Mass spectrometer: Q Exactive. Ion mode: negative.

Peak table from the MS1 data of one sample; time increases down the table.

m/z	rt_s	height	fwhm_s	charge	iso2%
351.087	562	1.8e5	26	-	-
351.023	562	9.8e4	15	-	-
386.114	562	8.7e4	32	-	-
418.093	562	7.2e4	12	-	-
551.035	562	6.6e4	17	-	-
422.101	562	6.5e4	15	-	-
351.100	562	4.9e4	20	-	-
255.234	562	4.7e5	7	-	-
543.061	562	4.4e5	4	-	-
571.056	562	3.7e5	27	-	-
376.007	562	3.2e5	28	-	-
577.034	563	4.7e4	25	-	-
352.084	563	4.7e4	20	-	-
392.066	565	3.9e5	6	-	-
390.050	565	2.6e5	6	1	-
335.044	565	2.1e5	6	-	-
329.017	565	1.4e5	6	-	-
332.063	565	1.0e5	6	-	-
304.068	565	7.9e4	10	-	-
390.017	565	6.2e4	29	-	-
425.087	565	5.4e4	6	-	-
423.080	565	4.7e4	13	-	-
320.052	565	4.6e4	6	-	-
306.054	565	4.4e4	4	-	-
377.010	565	4.3e4	25	-	-
565.038	566	1.4e5	28	1	-
573.019	566	4.5e4	10	-	-
437.022	567	5.2e5	23	-	-
441.072	567	2.8e5	4	-	-
419.010	568	8.3e4	28	-	-
381.013	568	4.1e4	18	-	-
157.015	568	5.2e5	9	-	-
374.034	568	4.1e5	4	-	-
352.045	568	4.1e5	4	-	-
551.058	569	7.8e4	20	-	-
381.026	569	7.3e4	31	-	-
455.086	570	4.9e5	15	-	-
361.059	570	3.4e5	10	1	-
542.065	570	2.7e5	4	-	-
454.089	571	8.8e4	16	-	-
359.014	571	5.4e4	35	-	-
526.073	571	5.0e4	10	-	-
238.979	571	2.7e5	4	-	-
571.007	571	2.6e5	6	-	-
315.013	572	9.4e4	9	-	-
536.079	572	8.2e4	29	-	-
534.080	572	8.1e4	31	-	-
481.102	572	4.2e4	9	-	-
358.070	572	3.8e4	12	-	-
346.048	573	4.8e5	4	-	-
254.992	573	4.2e5	8	1	-
88.012	573	3.9e5	7	-	-
350.063	573	3.6e5	9	-	-
407.065	573	3.2e5	9	-	-
456.089	573	2.8e5	4	-	-
421.080	573	2.0e5	4	-	-
504.092	574	4.6e5	10	1	-
613.165	574	6.9e4	10	-	-
551.072	574	5.3e4	9	-	-
490.096	574	3.8e4	6	-	-
247.047	574	3.7e4	28	-	-
104.036	574	5.3e5	13	-	-
482.110	574	3.8e5	11	1	-
412.064	574	2.3e5	4	-	-
243.063	575	3.9e4	12	-	-
390.081	575	4.7e5	11	1	-
328.059	575	2.7e5	10	-	-
128.007	575	2.7e5	7	-	-
72.993	575	2.4e5	13	-	-
350.883	575	2.2e5	5	-	-
635.147	575	2.0e5	7	-	-
377.043	575	1.9e5	4	-	-
308.082	575	1.5e5	10	-	-
362.048	577	4.4e5	4	-	-
408.060	577	2.8e5	19	-	-
359.067	577	2.6e5	34	-	-
309.081	577	1.4e5	12	-	-
88.988	578	2.6e5	29	-	-
321.047	578	2.5e5	12	-	-
367.035	578	1.6e5	4	-	-
329.016	578	1.3e5	4	-	-
355.053	578	1.2e5	4	-	-
214.049	580	4.5e5	9	-	-
665.178	580	4.3e5	9	1	-
344.061	580	3.3e5	12	-	-
732.140	580	2.8e5	19	-	-
536.128	580	2.8e5	9	-	-
507.081	580	1.6e5	7	-	-
233.031	580	1.5e5	4	-	-
292.068	580	1.3e5	4	-	-
119.035	581	3.5e5	53	-	-
145.999	581	2.9e5	7	-	-
489.070	581	2.2e5	18	-	-
238.979	581	1.7e5	4	-	-
142.015	581	1.6e5	9	-	-
409.100	581	1.5e5	4	-	-
306.056	581	1.5e5	12	-	-
237.125	581	1.2e5	7	-	-
351.233	581	8.7e4	7	-	-
330.066	581	8.3e4	3	-	-
